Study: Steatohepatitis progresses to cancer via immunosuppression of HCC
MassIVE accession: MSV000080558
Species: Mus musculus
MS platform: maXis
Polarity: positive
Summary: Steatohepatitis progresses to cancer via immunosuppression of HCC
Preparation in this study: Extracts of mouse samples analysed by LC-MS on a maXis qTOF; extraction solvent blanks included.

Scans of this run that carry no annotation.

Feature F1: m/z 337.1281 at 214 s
86.0941[0.161]
99.0797[0.158]
106.0665[0.273]
108.0892[0.125]
126.0227[0.243]
127.0884[0.109]
133.0330[0.112]
160.0445[1.000]
161.0401[0.112]
161.0928[0.112]
174.0520[0.145]
177.0556[0.207]
201.1096[0.168]
207.0443[0.155]
208.0833[0.122]
213.0707[0.115]
217.1391[0.112]
220.0443[0.115]
222.0890[0.164]
259.0658[0.112]
261.1064[0.141]
279.1128[0.155]
308.1197[0.112]
320.1772[0.115]
324.1308[0.312]
333.0932[0.365]
335.2377[0.125]
337.1299[0.240]

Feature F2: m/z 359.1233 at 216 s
87.0266[0.044]
106.0655[0.271]
114.0370[0.208]
115.0211[0.070]
118.0657[0.050]
128.0536[0.064]
130.0645[0.038]
145.0773[0.033]
146.0605[0.057]
147.0934[0.042]
160.0434[1.000]
161.0478[0.079]
162.0387[0.057]
173.0717[0.075]
174.0591[0.154]
175.0863[0.066]
191.0841[0.111]
201.0644[0.086]
213.0633[0.044]
259.0738[0.046]
279.1171[0.045]
307.1115[0.073]
324.1378[0.307]
325.1399[0.042]
329.1165[0.059]
333.0897[0.209]
337.1298[0.073]
350.1171[0.037]

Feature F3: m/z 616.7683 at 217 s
106.0645[0.111]
126.0229[0.383]
159.1190[0.061]
160.0438[0.073]
174.0594[0.168]
191.0862[0.085]
201.0673[0.105]
208.0652[0.058]
213.1642[0.068]
306.1286[0.062]
307.1118[0.147]
319.2416[0.097]
324.1386[0.426]
333.0916[0.135]
334.0969[0.056]
337.2542[0.231]
355.2645[0.125]
381.1581[0.059]
462.2687[0.439]
463.2704[0.146]
476.2419[0.056]
480.2772[1.000]
481.2803[0.265]
482.2803[0.083]
498.2870[0.229]
499.2931[0.091]
514.2076[0.131]
524.1977[0.122]

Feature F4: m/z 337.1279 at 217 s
87.0268[0.140]
91.0557[0.081]
106.0660[0.375]
114.0378[0.183]
115.0239[0.054]
128.0544[0.091]
130.0647[0.109]
132.0827[0.069]
133.0332[0.072]
160.0437[1.000]
161.0452[0.091]
162.0402[0.075]
173.0744[0.088]
174.0590[0.208]
175.0869[0.121]
189.0715[0.072]
190.0966[0.092]
191.0861[0.065]
201.0682[0.106]
230.0931[0.062]
259.0706[0.078]
279.1168[0.116]
307.1076[0.099]
324.1410[0.395]
325.1437[0.055]
329.1191[0.091]
333.0917[0.174]
337.1315[0.145]

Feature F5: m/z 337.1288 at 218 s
87.0261[0.134]
106.0656[0.327]
114.0379[0.279]
115.0231[0.079]
116.0736[0.056]
128.0509[0.103]
133.0326[0.046]
145.0753[0.047]
146.0607[0.068]
157.0796[0.064]
160.0433[1.000]
161.0441[0.098]
162.0365[0.053]
169.0791[0.055]
173.0777[0.062]
174.0582[0.211]
175.0862[0.104]
189.0706[0.078]
191.0823[0.070]
200.0370[0.051]
201.0665[0.145]
279.1181[0.060]
306.1218[0.067]
307.1100[0.076]
324.1378[0.323]
325.1397[0.109]
333.0915[0.130]
337.1300[0.161]

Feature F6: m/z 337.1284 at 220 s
87.0271[0.077]
106.0649[0.234]
114.0363[0.097]
115.0218[0.098]
128.0528[0.046]
132.0822[0.042]
133.0318[0.038]
160.0430[1.000]
161.0477[0.048]
162.0393[0.048]
173.0747[0.039]
174.0572[0.091]
175.0873[0.046]
189.0701[0.046]
191.0851[0.144]
201.0664[0.100]
254.0866[0.047]
259.0746[0.058]
279.1127[0.050]
306.1138[0.069]
307.1114[0.111]
324.1381[0.365]
325.1404[0.065]
326.1361[0.040]
329.1144[0.041]
333.0891[0.250]
334.0956[0.060]
337.1258[0.151]

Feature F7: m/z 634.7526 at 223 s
120.0795[0.082]
126.0203[0.318]
157.1001[0.095]
174.0604[0.096]
191.0881[0.243]
201.0677[0.134]
208.0617[0.103]
213.0655[0.082]
213.1246[0.097]
213.1622[0.106]
227.1793[0.081]
259.0724[0.118]
307.1145[0.088]
319.2411[0.109]
324.1373[0.266]
334.1193[0.113]
337.2523[0.315]
462.2673[1.000]
463.2711[0.313]
480.2818[0.562]
481.2832[0.153]
483.1679[0.092]
498.2916[0.398]
514.2111[0.156]
516.1978[0.077]
524.2229[0.073]
536.2360[0.330]
537.2260[0.080]

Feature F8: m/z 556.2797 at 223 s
126.0222[0.293]
147.1158[0.056]
161.1320[0.106]
175.1507[0.072]
183.1172[0.058]
185.1341[0.059]
199.1470[0.056]
213.1234[0.087]
213.1639[0.072]
295.2251[0.077]
319.2400[0.141]
324.1427[0.075]
337.1281[0.112]
337.2519[0.299]
338.2578[0.092]
462.2676[0.892]
463.2654[0.235]
464.2645[0.074]
480.2784[1.000]
481.2819[0.212]
482.2863[0.069]
498.2877[0.570]
499.2903[0.164]
516.2948[0.114]
518.2207[0.102]
536.2327[0.182]
537.2360[0.064]
554.2452[0.529]

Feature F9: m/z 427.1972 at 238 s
116.0577[0.134]
125.1001[0.136]
126.0230[0.182]
130.0492[0.121]
146.0266[0.201]
149.1017[0.141]
160.0414[0.206]
163.1134[0.134]
177.0918[1.000]
195.1034[0.321]
203.1424[0.234]
205.1595[0.427]
215.1378[0.198]
226.1542[0.146]
233.1540[0.275]
249.1523[0.203]
251.0311[0.116]
251.1608[0.188]
261.1656[0.126]
310.1764[0.118]
314.1051[0.131]
389.2622[0.134]
407.2133[0.170]
409.2673[0.129]
413.2644[0.123]
425.2092[0.134]
425.2420[0.144]
427.1942[0.216]

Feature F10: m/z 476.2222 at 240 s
116.0704[0.105]
126.0217[0.135]
130.0509[0.134]
130.0855[0.033]
133.0995[0.039]
145.1042[0.033]
157.1028[0.030]
159.1190[0.053]
160.0456[0.057]
161.1313[0.028]
163.1132[0.033]
164.0414[0.055]
185.1314[0.039]
195.1152[0.030]
196.1412[0.038]
199.1532[0.035]
208.0653[0.067]
213.1241[1.000]
214.1271[0.095]
223.1490[0.039]
237.1656[0.030]
337.2540[0.034]
458.2401[0.041]
460.2578[0.030]
462.2658[0.193]
473.2530[0.030]
474.2614[0.061]
476.2186[0.055]

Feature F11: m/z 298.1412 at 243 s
95.0849[0.566]
99.0808[1.000]
105.0471[0.526]
116.0720[0.816]
129.0703[0.645]
147.0759[0.539]
147.1130[0.421]
159.1168[0.697]
163.1164[0.592]
165.0575[0.447]
166.0641[0.408]
172.1038[0.526]
179.0743[0.421]
181.9856[0.487]
199.9881[0.882]
218.0023[0.592]
222.0868[0.447]
223.2037[0.434]
251.1751[0.855]
253.1806[0.605]
253.1952[0.619]
263.1554[0.645]
282.1668[0.631]
285.1054[0.447]
287.1075[0.421]
287.1309[0.434]
287.3482[0.473]
296.1004[0.592]

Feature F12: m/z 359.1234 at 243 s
87.0262[0.089]
106.0641[0.219]
114.0364[0.121]
115.0232[0.079]
124.0425[0.057]
128.0548[0.069]
137.0478[0.109]
146.0605[0.056]
150.0583[0.060]
160.0428[1.000]
161.0450[0.097]
173.0710[0.063]
174.0581[0.170]
175.0805[0.061]
191.0863[0.071]
201.0668[0.048]
209.0976[0.071]
213.0638[0.052]
217.0628[0.046]
227.1242[0.100]
259.0714[0.074]
279.1134[0.061]
324.1375[0.285]
325.1407[0.079]
329.1252[0.052]
333.0918[0.248]
334.0966[0.062]
337.1224[0.080]

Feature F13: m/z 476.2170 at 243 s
116.0725[0.038]
117.0362[0.054]
120.0815[0.033]
122.0276[0.059]
126.0214[0.105]
130.0505[0.044]
149.1310[0.028]
159.1176[0.025]
161.0931[0.029]
161.1329[0.026]
164.0374[0.201]
195.1182[0.026]
197.0982[0.029]
207.1154[0.031]
213.1241[1.000]
214.1288[0.126]
229.1583[0.027]
249.1630[0.048]
267.1751[0.194]
268.1804[0.044]
269.1871[0.023]
295.1761[0.038]
301.0700[0.029]
313.1784[0.062]
438.8529[0.040]
462.2681[0.069]
474.2605[0.037]
476.2203[0.056]

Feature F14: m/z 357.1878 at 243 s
86.0982[0.088]
87.0247[0.063]
106.0648[0.289]
114.0362[0.244]
115.0208[0.068]
128.0520[0.054]
130.0507[0.056]
134.0625[0.062]
135.1180[0.065]
137.0488[0.051]
157.0804[0.057]
160.0427[1.000]
172.0426[0.049]
174.0600[0.122]
175.0902[0.051]
191.0816[0.050]
201.0671[0.120]
209.0954[0.117]
213.1059[0.074]
213.1283[0.065]
265.2485[0.060]
307.1081[0.068]
324.1342[0.255]
325.1435[0.073]
333.0928[0.243]
337.1270[0.121]
348.1309[0.048]
355.1895[0.049]

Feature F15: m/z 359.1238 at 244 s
87.0271[0.061]
106.0650[0.248]
114.0377[0.085]
115.0222[0.092]
116.0698[0.088]
124.0362[0.049]
128.0540[0.051]
133.0315[0.046]
145.0799[0.039]
147.0926[0.042]
160.0432[1.000]
161.0443[0.069]
162.0427[0.057]
173.0721[0.043]
173.0999[0.040]
174.0584[0.097]
175.0851[0.056]
191.0838[0.065]
195.1025[0.050]
201.0682[0.075]
209.0906[0.048]
254.0851[0.059]
307.1147[0.090]
324.1388[0.266]
333.0896[0.252]
337.1294[0.147]
338.1296[0.069]
357.1453[0.043]

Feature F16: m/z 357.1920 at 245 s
87.0265[0.047]
91.0556[0.049]
106.0643[0.314]
114.0369[0.071]
115.0211[0.123]
118.0651[0.072]
124.0394[0.056]
132.1023[0.060]
137.0487[0.045]
151.0822[0.051]
160.0432[1.000]
161.0524[0.056]
174.0625[0.059]
175.0859[0.118]
177.0909[0.046]
178.0983[0.059]
191.0834[0.071]
195.1013[0.057]
201.0651[0.122]
209.0925[0.048]
213.0643[0.045]
279.1135[0.051]
289.1115[0.057]
307.1074[0.060]
324.1347[0.217]
333.0909[0.167]
334.1103[0.063]
337.1247[0.135]

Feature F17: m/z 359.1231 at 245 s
91.0546[0.035]
106.0648[0.255]
114.0384[0.048]
115.0206[0.049]
116.0713[0.043]
124.0429[0.041]
128.0525[0.053]
141.0612[0.038]
147.0923[0.053]
160.0428[1.000]
173.0747[0.039]
174.0577[0.114]
191.0853[0.057]
195.0987[0.058]
201.0680[0.042]
209.0968[0.044]
242.1213[0.041]
254.0942[0.037]
279.1094[0.049]
306.1189[0.039]
307.1119[0.060]
321.1921[0.047]
324.1384[0.280]
326.1297[0.040]
333.0890[0.154]
334.0930[0.038]
337.1305[0.141]
350.1168[0.033]

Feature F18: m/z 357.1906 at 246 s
87.0238[0.069]
93.0695[0.051]
106.0649[0.150]
114.0356[0.150]
115.0209[0.085]
116.0679[0.070]
146.0623[0.046]
147.0887[0.042]
151.0800[0.041]
160.0430[1.000]
161.0459[0.097]
169.0781[0.045]
173.0674[0.067]
174.0567[0.092]
175.0866[0.082]
189.0690[0.049]
191.0845[0.084]
201.0691[0.123]
242.1203[0.049]
254.0904[0.043]
279.1133[0.063]
297.0966[0.041]
307.1060[0.057]
324.1371[0.130]
325.1399[0.075]
333.0893[0.122]
337.1287[0.136]
350.1134[0.042]

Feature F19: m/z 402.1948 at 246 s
97.0613[0.325]
114.0374[0.305]
119.0859[0.305]
120.0798[0.694]
123.1160[0.318]
130.0497[1.000]
133.1026[0.279]
137.1015[0.312]
159.1148[0.325]
160.0432[0.759]
161.1324[0.403]
162.0239[0.468]
163.0220[0.422]
163.0780[0.318]
163.1513[0.474]
165.0932[0.312]
166.0612[0.325]
178.0929[0.643]
185.0897[0.610]
203.1438[0.409]
221.1575[0.889]
229.1573[0.338]
308.1715[0.682]
341.1759[0.792]
379.2063[0.578]
384.2142[0.383]
400.2747[0.513]
402.2002[0.532]

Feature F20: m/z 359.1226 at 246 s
106.0648[0.287]
107.0669[0.044]
114.0370[0.162]
115.0213[0.079]
121.1025[0.053]
128.0543[0.060]
147.0921[0.110]
151.0882[0.052]
157.0779[0.048]
160.0420[1.000]
161.0482[0.081]
162.0419[0.101]
173.0697[0.069]
174.0588[0.044]
191.0842[0.094]
195.1033[0.099]
201.0633[0.088]
213.0607[0.048]
227.1744[0.046]
259.0691[0.070]
297.1527[0.057]
305.0977[0.061]
324.1352[0.247]
325.1432[0.136]
329.1187[0.052]
333.0898[0.179]
334.0930[0.066]
337.1251[0.081]

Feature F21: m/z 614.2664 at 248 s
116.0686[0.243]
120.0808[0.318]
126.0238[0.328]
148.0044[0.292]
160.0427[0.292]
161.1355[0.243]
197.1328[0.321]
199.1470[0.295]
202.0690[0.203]
207.1360[0.193]
213.1637[0.207]
243.1773[0.187]
324.1381[0.318]
337.2500[0.357]
417.3435[0.203]
462.2701[0.941]
463.2756[0.292]
480.2772[1.000]
484.2418[0.272]
498.2839[0.275]
502.2506[0.377]
504.2639[0.190]
520.2691[0.606]
524.1926[0.197]
540.2183[0.203]
611.2012[0.216]
611.2719[0.262]
612.2877[0.190]

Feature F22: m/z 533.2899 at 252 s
85.0276[0.045]
126.0245[0.122]
126.0537[0.053]
131.0849[0.042]
135.1170[0.037]
138.0557[0.069]
145.1056[0.055]
160.0403[0.064]
168.0669[0.040]
185.1351[0.035]
186.0755[0.077]
201.1639[0.050]
204.0889[0.317]
211.1436[0.042]
213.1242[0.056]
229.1536[0.039]
247.1676[0.080]
337.2540[0.036]
407.2886[0.044]
408.2749[0.180]
409.2801[0.045]
460.2482[0.060]
478.2648[0.073]
496.2604[0.034]
512.2706[0.057]
518.2592[0.055]
531.2672[0.082]
533.2883[1.000]

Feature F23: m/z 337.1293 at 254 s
87.0261[0.181]
100.0405[0.125]
106.0644[0.445]
114.0372[0.138]
115.0209[0.214]
134.0607[0.259]
142.1229[0.104]
145.1047[0.114]
151.1104[0.095]
160.0437[1.000]
161.0459[0.127]
171.1147[0.136]
174.0570[0.268]
177.0992[0.102]
192.1082[0.149]
201.0660[0.099]
257.1944[0.130]
289.1218[0.112]
289.2179[0.285]
299.2495[0.151]
307.1085[0.177]
317.2126[0.132]
319.1902[0.097]
324.1374[0.218]
333.0936[0.378]
334.0880[0.117]
335.2122[0.222]
337.1247[0.449]

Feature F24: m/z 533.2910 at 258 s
106.0648[0.081]
126.0221[0.246]
138.0543[0.117]
148.0029[0.108]
149.0949[0.068]
160.0435[0.280]
204.0867[0.147]
208.0598[0.077]
213.1255[0.125]
227.1422[0.083]
319.2471[0.088]
337.2513[0.199]
382.1891[0.071]
408.2742[0.153]
462.2668[0.717]
463.2744[0.098]
480.2752[0.277]
481.2852[0.073]
481.7493[0.079]
496.2779[0.083]
498.2885[0.208]
499.2869[0.084]
500.2199[0.194]
516.2967[0.170]
517.2990[0.085]
518.2285[0.147]
531.2774[0.095]
533.2898[1.000]

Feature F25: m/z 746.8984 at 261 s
86.0966[0.197]
120.0799[0.258]
144.0823[0.080]
159.0944[0.217]
195.0868[0.073]
199.1823[0.154]
200.1837[0.085]
208.0651[0.085]
213.1198[0.067]
223.1743[0.058]
227.1450[0.063]
227.1758[0.113]
235.1150[0.059]
301.1584[0.119]
318.1854[0.165]
320.1228[0.215]
337.2528[0.113]
404.2155[0.060]
405.2059[0.081]
462.2672[0.204]
480.2772[0.128]
498.2805[0.153]
516.2907[0.067]
517.2841[0.069]
634.3141[0.063]
700.3244[0.078]
720.0396[0.057]
746.8943[1.000]

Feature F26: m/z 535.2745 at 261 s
106.0657[0.130]
148.0051[0.193]
160.0426[0.805]
204.0862[0.214]
324.1365[0.130]
333.0894[0.173]
337.2581[0.271]
395.2533[0.154]
413.2686[0.126]
462.2676[1.000]
463.2675[0.312]
464.2664[0.147]
480.2776[0.489]
481.2382[0.235]
481.7404[0.138]
484.2486[0.309]
490.7460[0.179]
498.2896[0.285]
499.2924[0.185]
500.2164[0.263]
502.2608[0.182]
502.3164[0.124]
511.6851[0.165]
516.2972[0.353]
518.2249[0.220]
520.2711[0.226]
521.2764[0.132]
533.2870[0.719]

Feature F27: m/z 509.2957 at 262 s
106.0648[0.047]
114.0386[0.035]
116.0742[0.052]
126.0194[0.038]
160.0428[0.185]
169.1041[0.045]
175.1436[0.031]
191.0935[0.033]
209.1340[0.033]
211.1786[0.031]
213.0711[0.042]
213.1246[1.000]
214.1279[0.112]
217.1631[0.044]
227.1452[0.066]
235.1562[0.040]
236.1713[0.039]
315.2354[0.043]
324.1387[0.073]
331.1883[0.053]
333.0940[0.115]
366.2477[0.032]
394.2302[0.093]
462.2709[0.082]
478.2575[0.044]
491.2850[0.031]
494.2613[0.035]
507.2734[0.112]

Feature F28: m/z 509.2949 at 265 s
116.0674[0.080]
126.0224[0.080]
153.0656[0.034]
160.0429[0.284]
193.0882[0.037]
195.1119[0.035]
209.1316[0.037]
213.1238[1.000]
214.1277[0.098]
218.1627[0.047]
235.1710[0.059]
261.1091[0.046]
285.1827[0.036]
293.2033[0.034]
297.1966[0.040]
307.1065[0.050]
324.1380[0.044]
333.0887[0.049]
394.2347[0.038]
462.2671[0.135]
464.2874[0.052]
478.2821[0.034]
480.2732[0.041]
481.2816[0.048]
489.3529[0.036]
491.2950[0.035]
506.3120[0.048]
507.2653[0.050]

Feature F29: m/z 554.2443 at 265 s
126.0218[0.117]
133.0961[0.036]
145.1012[0.046]
155.0868[0.032]
157.1035[0.044]
174.0621[0.033]
187.1117[0.032]
204.0872[0.050]
209.1332[0.037]
211.1481[0.053]
213.1638[0.040]
229.1580[0.064]
337.2524[0.073]
379.1205[0.031]
432.2809[0.095]
462.2677[0.198]
463.2685[0.086]
480.2777[0.172]
498.2859[0.097]
499.2907[0.031]
500.2167[0.139]
501.2171[0.070]
518.2274[0.131]
519.2310[0.036]
531.1788[0.036]
536.2365[0.127]
552.2307[0.046]
554.2443[1.000]

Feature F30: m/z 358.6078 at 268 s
105.0343[0.115]
106.0682[0.173]
107.0671[0.058]
114.0366[0.168]
115.0185[0.080]
128.0528[0.091]
143.0835[0.070]
159.1203[0.051]
160.0435[1.000]
161.0436[0.149]
162.0393[0.081]
174.0575[0.103]
175.0884[0.061]
189.0697[0.070]
191.0886[0.089]
209.0941[0.051]
229.1431[0.059]
279.1123[0.050]
303.0738[0.073]
307.1166[0.057]
308.1169[0.064]
318.1966[0.051]
324.1356[0.162]
333.0808[0.049]
334.1053[0.060]
341.2328[0.089]
349.0865[0.094]
356.3118[0.120]

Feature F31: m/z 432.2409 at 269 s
107.0845[0.133]
126.0229[0.234]
133.1016[0.200]
139.1140[0.427]
145.0993[0.205]
155.1096[0.214]
157.1048[0.146]
164.0377[0.180]
165.0943[0.132]
173.1182[0.240]
174.0578[0.144]
193.1191[0.204]
255.2097[0.128]
271.2051[0.142]
277.2165[0.162]
293.2127[0.182]
311.2247[0.485]
324.1395[0.216]
395.2979[0.160]
398.2309[0.133]
413.3057[0.312]
414.2227[0.193]
414.3170[0.173]
415.2408[0.150]
416.2411[0.247]
430.2214[0.128]
430.3142[0.247]
432.2415[1.000]

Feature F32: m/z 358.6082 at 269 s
105.0342[0.083]
106.0641[0.203]
114.0378[0.180]
116.0670[0.039]
121.1000[0.054]
128.0530[0.064]
137.0942[0.042]
160.0428[1.000]
161.0440[0.046]
162.0411[0.104]
174.0591[0.093]
179.1009[0.049]
191.0805[0.112]
209.0913[0.038]
265.2560[0.050]
295.1081[0.086]
307.1133[0.046]
321.0897[0.050]
321.2451[0.038]
324.1387[0.104]
325.1412[0.044]
326.1279[0.038]
333.0907[0.105]
334.0966[0.056]
341.2542[0.094]
342.2455[0.038]
349.0834[0.069]
356.3184[0.081]

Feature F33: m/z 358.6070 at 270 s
81.0711[0.071]
87.0259[0.039]
105.0334[0.104]
106.0648[0.207]
107.0663[0.043]
114.0368[0.153]
116.0702[0.045]
128.0524[0.062]
160.0434[1.000]
161.0467[0.115]
162.0383[0.061]
174.0552[0.149]
183.1194[0.051]
191.0849[0.112]
209.0887[0.039]
213.1009[0.036]
217.0676[0.038]
227.0811[0.040]
303.0759[0.050]
307.1143[0.110]
324.1386[0.244]
325.1346[0.039]
333.0898[0.078]
339.2205[0.054]
341.1888[0.054]
341.2473[0.041]
349.0853[0.059]
356.3139[0.075]

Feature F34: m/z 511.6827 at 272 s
126.0230[0.252]
133.1013[0.039]
143.0858[0.032]
145.0998[0.040]
157.1014[0.045]
159.1190[0.070]
160.0420[0.123]
185.1340[0.069]
197.1322[0.044]
199.1456[0.094]
208.0632[0.148]
209.1354[0.068]
211.1526[0.033]
213.1248[0.214]
213.1645[0.114]
214.1290[0.035]
223.1457[0.040]
227.1417[0.096]
227.1803[0.082]
319.2413[0.169]
337.2517[0.369]
397.3138[0.037]
462.2675[1.000]
463.2719[0.044]
480.2794[0.444]
496.2683[0.037]
498.2905[0.173]
509.2838[0.078]

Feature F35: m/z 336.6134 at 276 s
81.0695[0.042]
95.0486[0.040]
105.0348[0.153]
106.0644[0.217]
114.0372[0.101]
116.0741[0.062]
128.0542[0.070]
147.0943[0.077]
160.0433[1.000]
161.0473[0.043]
162.0398[0.076]
162.0567[0.046]
163.1070[0.058]
174.0583[0.244]
178.0598[0.044]
191.0847[0.055]
257.1495[0.040]
281.2165[0.043]
299.1341[0.046]
299.1951[0.046]
303.0863[0.066]
307.1125[0.062]
317.2099[0.104]
319.2254[0.058]
320.1281[0.060]
321.0889[0.097]
322.1184[0.062]
324.1361[0.488]

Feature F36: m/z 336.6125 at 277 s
91.0526[0.035]
95.0519[0.037]
105.0332[0.190]
106.0657[0.161]
111.0819[0.046]
112.0831[0.035]
114.0368[0.145]
128.0526[0.084]
131.0835[0.034]
135.1154[0.034]
160.0425[1.000]
161.0439[0.047]
162.0404[0.030]
174.0597[0.148]
189.1233[0.043]
191.0882[0.081]
197.1320[0.032]
255.2101[0.030]
271.2043[0.067]
281.2302[0.068]
289.2205[0.037]
299.2363[0.290]
300.2408[0.050]
307.1107[0.055]
317.2131[0.102]
317.2431[0.085]
324.1387[0.197]
325.1436[0.063]

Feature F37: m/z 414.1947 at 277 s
107.0892[0.043]
122.0270[0.057]
123.1169[0.046]
130.0517[0.090]
135.0459[0.050]
147.1158[0.052]
149.0599[0.046]
160.0411[0.057]
162.0208[0.262]
164.0387[0.088]
177.0926[0.708]
177.1650[0.046]
178.0953[0.084]
180.0328[0.228]
195.1023[1.000]
196.1066[0.147]
207.1367[0.043]
231.1153[0.045]
235.1688[0.083]
237.1844[0.077]
251.1224[0.063]
251.1667[0.072]
252.1663[0.044]
269.2002[0.044]
294.2454[0.043]
358.1270[0.095]
397.3174[0.054]
412.2922[0.057]

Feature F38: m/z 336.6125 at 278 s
85.0652[0.045]
105.0317[0.176]
106.0644[0.218]
111.0812[0.073]
114.0380[0.176]
115.0208[0.051]
147.1000[0.046]
160.0435[1.000]
173.1318[0.056]
174.0582[0.248]
175.0897[0.042]
185.1322[0.052]
191.0858[0.097]
271.2042[0.048]
281.2244[0.132]
289.2122[0.041]
293.1339[0.056]
299.2379[0.415]
300.2413[0.065]
303.0795[0.060]
307.1097[0.053]
317.1988[0.043]
317.2468[0.247]
318.2513[0.086]
321.0913[0.050]
322.1219[0.055]
324.1375[0.299]
325.1407[0.086]

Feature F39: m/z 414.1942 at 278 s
81.0689[0.037]
116.0701[0.039]
122.0308[0.050]
123.1160[0.056]
130.0496[0.140]
135.0430[0.123]
135.1154[0.046]
138.0252[0.038]
162.0226[0.142]
173.1322[0.045]
177.0917[0.495]
178.0936[0.067]
180.0329[0.234]
191.0753[0.039]
193.0864[0.045]
195.1020[1.000]
196.1084[0.115]
197.1051[0.038]
201.1620[0.037]
237.1862[0.057]
251.1644[0.076]
273.1918[0.054]
358.1233[0.043]
395.2957[0.046]
397.2656[0.035]
397.3101[0.119]
412.2617[0.044]
414.1917[0.043]

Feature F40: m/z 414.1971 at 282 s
81.0694[0.059]
121.1036[0.056]
126.0238[0.044]
130.0493[0.047]
131.0880[0.044]
133.1034[0.039]
145.1002[0.038]
160.0432[0.045]
162.0228[0.221]
173.0973[0.041]
173.1347[0.062]
177.0928[0.529]
178.0918[0.059]
180.0315[0.229]
195.1024[1.000]
196.1030[0.048]
209.1284[0.039]
217.1595[0.072]
233.1530[0.046]
251.1694[0.053]
359.2248[0.045]
361.2358[0.040]
379.2598[0.044]
397.3086[0.121]
398.3144[0.039]
412.1900[0.041]
412.2719[0.054]
412.3046[0.049]

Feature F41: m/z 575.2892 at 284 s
85.0265[0.036]
120.0807[0.219]
122.0306[0.054]
126.0206[0.080]
135.1170[0.031]
144.1010[0.029]
151.1103[0.033]
159.1176[0.032]
160.0419[0.038]
164.0388[0.031]
213.1240[1.000]
214.1278[0.143]
216.1169[0.032]
217.1612[0.038]
235.1667[0.044]
245.1295[0.041]
293.2092[0.035]
360.1947[0.144]
361.1931[0.050]
363.1812[0.061]
518.3315[0.030]
538.2764[0.030]
554.2515[0.045]
572.2613[0.057]
572.3188[0.031]
573.2694[0.129]
573.3265[0.065]
575.2886[0.096]

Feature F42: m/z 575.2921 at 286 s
116.0718[0.049]
120.0806[0.202]
126.0229[0.037]
151.1084[0.030]
159.1158[0.024]
160.0437[0.046]
161.1335[0.046]
188.1161[0.032]
213.1245[1.000]
214.1268[0.105]
216.1012[0.040]
235.1700[0.036]
293.2167[0.028]
311.1663[0.024]
360.1942[0.252]
361.1945[0.041]
377.1715[0.025]
460.2230[0.048]
478.2616[0.024]
518.3015[0.026]
520.3184[0.035]
524.2776[0.026]
538.2827[0.026]
543.2991[0.024]
554.2760[0.034]
572.2689[0.030]
573.2552[0.091]
573.3215[0.135]

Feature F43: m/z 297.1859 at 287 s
81.0697[0.090]
95.0871[0.174]
129.1025[0.090]
138.1359[0.118]
143.0730[0.095]
145.1013[0.219]
147.1142[0.129]
162.1114[0.090]
169.1026[0.129]
182.1101[0.092]
190.1288[0.092]
193.1062[0.087]
195.1168[0.260]
196.1262[0.092]
211.1517[0.134]
225.1222[0.118]
226.1514[0.087]
237.1636[0.098]
245.1339[0.101]
252.1907[0.148]
253.1950[0.087]
277.1030[0.098]
277.2123[0.098]
278.2215[0.087]
279.1587[0.087]
293.1380[0.165]
295.2313[0.118]
297.1826[1.000]

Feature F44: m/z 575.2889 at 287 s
120.0818[0.171]
122.0284[0.039]
143.0853[0.040]
155.0894[0.044]
157.0740[0.054]
160.0400[0.047]
161.0945[0.039]
183.1168[0.047]
197.1292[0.039]
213.1235[1.000]
214.1266[0.140]
216.0993[0.041]
217.1652[0.061]
235.1667[0.068]
245.1286[0.049]
253.1934[0.038]
311.1990[0.047]
360.1934[0.278]
361.1917[0.054]
460.2353[0.045]
518.2984[0.041]
520.3113[0.045]
521.3085[0.042]
537.3164[0.041]
554.2444[0.040]
573.2637[0.173]
573.3182[0.098]
575.2896[0.082]

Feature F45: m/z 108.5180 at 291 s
87.0043[0.381]
88.0080[0.089]
89.4650[0.063]
96.0090[0.149]
97.5139[0.068]
98.5126[1.000]
100.3169[0.031]

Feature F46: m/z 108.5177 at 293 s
82.9967[0.610]
96.0104[0.610]
105.0163[1.000]

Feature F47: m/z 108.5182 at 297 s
87.0039[0.274]
96.0104[0.095]
97.5156[0.095]
98.5120[1.000]

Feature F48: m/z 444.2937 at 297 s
81.0695[0.077]
97.0623[0.058]
116.0540[0.070]
125.0644[0.069]
126.0214[0.082]
130.0481[0.111]
133.1023[0.058]
139.1103[0.063]
144.0996[0.072]
157.0982[0.067]
159.1167[0.101]
163.1088[0.059]
183.1164[0.060]
204.0893[0.069]
211.1484[0.072]
239.1775[0.066]
245.1597[0.055]
263.1612[0.091]
265.1865[0.064]
267.1979[0.055]
301.2161[0.127]
411.3081[0.088]
426.2669[0.133]
429.3005[0.055]
442.1876[0.076]
442.2313[0.062]
442.2780[0.075]
444.2941[1.000]

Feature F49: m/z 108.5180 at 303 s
87.0041[1.000]
89.1074[0.148]
96.0072[0.169]
98.0175[0.239]

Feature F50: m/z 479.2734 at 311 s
126.0208[0.453]
130.0518[0.182]
133.1031[0.189]
134.1068[0.115]
161.0945[0.113]
163.1118[0.138]
175.1523[0.146]
179.1032[0.125]
185.1292[0.119]
199.1493[0.205]
201.1623[0.149]
217.1562[0.147]
255.0989[0.138]
286.2138[0.323]
287.2167[0.113]
321.2475[0.177]
339.2632[0.225]
347.2332[0.176]
353.2453[0.240]
418.2576[0.308]
442.2678[0.115]
460.2540[0.142]
462.2516[0.350]
464.2804[1.000]
465.2857[0.225]
476.2488[0.150]
477.2456[0.166]
479.2697[0.980]

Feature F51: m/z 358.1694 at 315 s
85.0270[0.275]
95.0808[0.134]
106.0608[0.174]
133.0999[0.223]
135.1213[0.251]
136.0738[0.134]
137.0591[0.138]
146.0239[0.150]
147.1146[0.150]
159.1176[0.138]
160.0479[0.223]
164.0424[0.433]
168.1585[0.154]
179.1832[0.138]
195.1395[0.539]
196.1435[0.174]
204.1008[0.166]
244.0535[0.150]
277.2182[0.170]
299.2055[0.194]
299.6795[0.142]
321.1613[0.166]
321.2145[0.146]
339.1935[0.142]
346.1949[0.138]
354.3787[0.142]
356.2500[0.170]
356.3545[1.000]
